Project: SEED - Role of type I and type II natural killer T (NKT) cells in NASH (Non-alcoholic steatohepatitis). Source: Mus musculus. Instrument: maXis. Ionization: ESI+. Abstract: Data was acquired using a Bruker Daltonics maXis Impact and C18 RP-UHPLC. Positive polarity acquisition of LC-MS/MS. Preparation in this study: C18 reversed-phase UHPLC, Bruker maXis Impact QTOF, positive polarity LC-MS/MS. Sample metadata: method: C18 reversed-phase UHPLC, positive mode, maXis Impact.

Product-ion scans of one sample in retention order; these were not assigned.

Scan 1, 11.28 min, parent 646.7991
strong (>30%): 87.045 117.092 226.953 331.215 409.271 438.294 447.303 467.315 505.339 621.425

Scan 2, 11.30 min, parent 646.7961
strong (>30%): 87.045 117.094 226.954 389.260 409.273 447.300 467.311 505.341 563.385 621.425

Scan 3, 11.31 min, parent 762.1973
strong (>30%): 87.047 203.132 216.924 226.955
medium (5-30%): 117.092 233.179 352.908 438.301 563.382 727.978

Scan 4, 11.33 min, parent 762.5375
strong (>30%): 87.044 216.924 226.953
medium (5-30%): 158.967 186.126 200.123 352.902 447.293 496.331 679.461

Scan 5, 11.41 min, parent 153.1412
strong (>30%): 153.141
medium (5-30%): 96.082 125.108
weak (<5%): 97.076 111.094

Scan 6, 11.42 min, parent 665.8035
strong (>30%): 158.967 226.954
medium (5-30%): 87.044 90.977 233.181 362.933 409.774 447.300 467.309 651.444

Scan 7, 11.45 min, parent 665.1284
strong (>30%): 87.044 158.967 226.954
medium (5-30%): 117.094 200.124 203.131 409.271 409.769 467.815 475.292

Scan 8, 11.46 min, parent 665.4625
strong (>30%): 87.046 158.966 226.954
medium (5-30%): 90.977 117.092 175.138 200.122 203.132 447.304 621.420

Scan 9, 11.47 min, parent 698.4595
strong (>30%): 158.966 226.954 698.459
medium (5-30%): 87.044 90.978 218.922 294.945 362.928 695.477 696.477

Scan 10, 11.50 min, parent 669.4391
strong (>30%): 666.778 667.112 667.459 667.794
medium (5-30%): 158.967 226.954 669.437
weak (<5%): 409.772 621.424 651.770

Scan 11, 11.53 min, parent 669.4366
strong (>30%): 666.778 667.114 667.459 667.795
medium (5-30%): 158.965 226.955 669.437
weak (<5%): 90.978 447.293 467.314

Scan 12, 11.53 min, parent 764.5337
strong (>30%): 226.954 764.530
medium (5-30%): 87.045 158.967 216.925 218.924 409.279 525.356 762.512 763.018

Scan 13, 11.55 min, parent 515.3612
strong (>30%): 515.360
medium (5-30%): 90.976 107.967 158.968 226.954 469.320
weak (<5%): 176.069 243.945

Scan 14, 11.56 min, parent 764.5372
strong (>30%): 226.954 764.534
medium (5-30%): 90.978 158.966 216.928 467.324 525.355 727.470 762.512 763.012

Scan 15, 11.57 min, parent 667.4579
strong (>30%): 667.459
medium (5-30%): 226.954 438.292 447.297
weak (<5%): 87.045 158.966 409.269 505.342 563.384 621.426

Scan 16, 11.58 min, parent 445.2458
strong (>30%): 445.244
medium (5-30%): 90.977 158.968 175.035 199.076 226.956 341.192 399.240 400.238 443.337

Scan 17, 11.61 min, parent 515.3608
strong (>30%): 515.361
medium (5-30%): 128.954 158.965 176.067 226.955
weak (<5%): 175.035 469.322

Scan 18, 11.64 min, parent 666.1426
strong (>30%): 158.966 226.953
medium (5-30%): 409.273 438.292 447.299 467.313 467.819 495.271 563.383 621.422

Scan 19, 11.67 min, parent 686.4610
strong (>30%): 686.459
medium (5-30%): 87.044 158.966 226.954 667.795 683.449
weak (<5%): 667.462 668.123 671.123 671.466

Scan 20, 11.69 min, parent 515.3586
strong (>30%): 515.357
medium (5-30%): 90.978 158.965 226.955 243.944
weak (<5%): 107.967 140.980 469.321

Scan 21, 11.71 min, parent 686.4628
strong (>30%): 686.460
medium (5-30%): 87.046 226.954 667.452
weak (<5%): 158.965 203.132 667.795 668.123 683.449 684.463

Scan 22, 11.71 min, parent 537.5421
strong (>30%): 282.283
medium (5-30%): 281.298 283.286 299.311 300.311
weak (<5%): 200.953 282.229 284.289 537.541

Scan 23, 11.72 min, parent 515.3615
strong (>30%): 515.356
medium (5-30%): 90.976 107.967 158.965 226.953 469.323
weak (<5%): 175.036 176.070

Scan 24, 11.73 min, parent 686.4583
strong (>30%): 686.458
medium (5-30%): 87.045 671.129
weak (<5%): 117.092 200.124 203.130 667.792 670.794 671.460 683.448

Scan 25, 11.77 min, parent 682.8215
strong (>30%): 87.045 117.091 158.967 203.129 226.954 671.122 679.471 680.470
medium (5-30%): 438.294 467.315

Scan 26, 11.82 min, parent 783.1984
strong (>30%): 87.045 783.198
medium (5-30%): 117.093 158.964 200.122 226.955 261.172 417.250 779.523 780.522

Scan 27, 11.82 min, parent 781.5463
strong (>30%): 87.045 145.087 200.123 203.131 226.954 261.168 423.765 779.518 779.869
medium (5-30%): 767.847

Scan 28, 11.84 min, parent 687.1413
strong (>30%): 687.140
medium (5-30%): 87.045 467.312 679.463
weak (<5%): 117.091 389.253 438.291 447.299 680.471 685.440

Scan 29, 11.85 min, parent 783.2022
strong (>30%): 783.195
medium (5-30%): 87.046 117.092 200.123 203.130 226.956 229.144 475.295 758.818 779.522

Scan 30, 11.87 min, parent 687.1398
strong (>30%): 687.141
medium (5-30%): 117.093 438.289 505.338
weak (<5%): 175.135 226.955 331.210 389.257 496.331 679.468

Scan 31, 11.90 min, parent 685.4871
strong (>30%): 117.092 226.951 389.262 409.266 438.289 505.338 563.381 621.418 679.466 683.442

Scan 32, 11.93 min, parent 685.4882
strong (>30%): 87.045 117.091 226.953 342.221 380.254 438.294 447.295 467.308 621.418 679.467

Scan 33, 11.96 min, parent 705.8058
strong (>30%): 226.954 705.805
medium (5-30%): 87.045 158.965 203.129 294.943 362.929 686.803 687.145 687.476

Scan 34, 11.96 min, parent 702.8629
strong (>30%): 226.954
medium (5-30%): 87.045 90.978 158.965 200.123 203.127 362.928 690.465 699.464 699.958

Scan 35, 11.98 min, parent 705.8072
strong (>30%): 226.953 705.806
medium (5-30%): 87.045 90.976 158.965 203.130 362.929 686.805 687.149 687.477

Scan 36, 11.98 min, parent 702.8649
strong (>30%): 158.965 226.953
medium (5-30%): 87.045 203.129 294.940 362.927 417.253 430.917 690.139 699.456
